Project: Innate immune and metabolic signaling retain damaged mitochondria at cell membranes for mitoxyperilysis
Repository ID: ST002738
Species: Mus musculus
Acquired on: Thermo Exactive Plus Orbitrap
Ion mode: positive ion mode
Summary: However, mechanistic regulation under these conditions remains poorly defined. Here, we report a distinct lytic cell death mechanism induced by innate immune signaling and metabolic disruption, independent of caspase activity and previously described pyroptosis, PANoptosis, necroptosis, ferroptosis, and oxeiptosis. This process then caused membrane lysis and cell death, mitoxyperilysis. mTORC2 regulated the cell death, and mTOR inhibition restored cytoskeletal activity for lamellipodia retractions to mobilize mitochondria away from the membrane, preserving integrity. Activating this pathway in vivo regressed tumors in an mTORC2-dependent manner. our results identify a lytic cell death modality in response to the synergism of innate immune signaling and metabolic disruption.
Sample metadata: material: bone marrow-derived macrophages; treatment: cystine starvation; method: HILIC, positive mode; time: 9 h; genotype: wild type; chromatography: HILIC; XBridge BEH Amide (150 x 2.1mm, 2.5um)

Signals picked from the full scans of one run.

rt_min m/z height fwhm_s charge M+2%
17.81 445.122 1.8e6 11 - -
17.81 423.140 1.4e6 11 - -
17.81 683.056 1.1e6 18 - -
17.81 390.988 1.0e6 25 - -
17.81 549.107 9.5e5 7 - -
17.81 448.142 8.2e5 9 - -
17.81 393.017 7.3e5 13 - -
17.81 414.999 6.2e5 16 - -
17.81 668.995 6.2e5 20 - -
17.81 631.109 5.8e5 9 - -
17.81 709.996 5.5e5 18 - -
17.81 795.114 4.7e5 16 - -
17.81 600.988 4.0e5 16 - -
17.81 636.996 2.6e5 20 - -
17.85 601.054 2.7e6 13 1 -
17.85 519.052 2.6e6 13 1 -
17.85 437.048 2.3e6 13 1 -
17.85 169.058 2.0e6 13 - -
17.85 273.043 1.6e6 13 - -
17.85 369.006 1.1e6 25 - -
17.85 414.015 9.9e5 13 - -
17.85 609.127 9.8e5 11 - -
17.85 765.059 9.5e5 13 - -
17.85 527.125 8.7e5 9 - -
17.85 884.478 7.8e5 31 - -
17.85 660.024 6.4e5 27 - -
17.85 713.111 6.4e5 9 - -
17.85 847.061 5.5e5 16 - -
17.85 742.026 5.0e5 16 - -
17.85 213.022 5.0e5 16 - -
17.85 151.048 4.8e5 13 - -
17.85 347.024 4.4e5 16 - -
17.85 669.518 4.3e5 25 - -
17.85 130.050 3.5e5 11 - -
17.85 147.076 3.5e5 11 - -
17.85 804.037 3.2e5 13 - -
17.85 586.992 3.1e5 9 - -
17.85 474.037 2.6e5 9 - -
17.89 801.974 3.0e6 31 1 -
17.89 842.933 2.8e6 58 1 -
17.89 410.938 2.4e6 27 - -
17.89 199.990 2.1e6 11 - -
17.89 638.470 2.1e6 52 - -
17.89 883.976 1.8e6 36 1 -
17.89 679.471 1.7e6 36 2 -
17.89 556.468 1.6e6 34 - -
17.89 178.008 1.5e6 9 - -
17.89 281.993 1.4e6 11 - -
17.89 761.473 1.4e6 49 - -
17.89 392.033 1.1e6 18 - -
17.89 802.476 1.1e6 31 2 -
17.89 528.002 1.0e6 9 - -
17.89 843.476 1.0e6 38 - -
17.89 656.947 9.9e5 25 - -
17.89 363.996 9.2e5 9 - -
17.89 445.999 9.1e5 7 - -
17.89 496.018 9.0e5 16 - -
17.89 210.017 8.6e5 22 - -
17.89 801.933 8.4e5 13 - -
17.89 610.004 8.1e5 7 - -
17.89 719.929 8.1e5 20 - -
17.89 578.021 7.9e5 18 - -
17.89 470.876 6.9e5 16 - -
17.89 692.006 6.1e5 7 - -
17.89 473.922 6.1e5 16 - -
17.89 552.880 5.5e5 16 - -
17.89 370.051 5.2e5 18 - -
17.89 188.035 5.1e5 18 - -
17.89 306.870 4.6e5 13 - -
17.89 474.465 4.4e5 11 - -
17.89 284.888 4.3e5 18 - -
17.89 295.025 4.2e5 11 - -
17.89 824.029 4.1e5 13 - -
17.89 774.009 4.1e5 9 - -
17.89 518.985 3.7e5 13 - -
17.89 456.026 3.5e5 13 - -
17.89 620.030 3.2e5 20 - -
17.89 538.029 3.1e5 25 - -
17.89 634.881 3.0e5 13 - -
17.92 303.053 8.8e5 9 - -
17.92 296.971 8.6e5 9 - -
17.92 274.990 8.4e5 9 - -
17.92 388.873 6.3e5 16 - -
17.92 124.937 6.2e5 22 - -
17.92 378.974 6.2e5 9 - -
17.92 667.937 5.9e5 11 - -
17.92 374.022 5.9e5 27 - -
17.92 542.981 5.1e5 11 - -
17.92 883.934 4.6e5 31 - -
17.92 728.514 4.5e5 9 - -
17.92 706.985 3.9e5 7 - -
17.92 716.883 3.1e5 11 - -
17.92 761.432 2.9e5 22 - -
17.92 666.948 2.8e5 22 - -
17.92 455.960 2.8e5 11 - -
17.92 366.891 2.6e5 13 - -
17.92 802.434 2.5e5 16 - -
17.96 842.974 2.0e6 58 - -
17.96 168.099 1.8e6 9 - -
17.96 146.117 1.4e6 9 - -
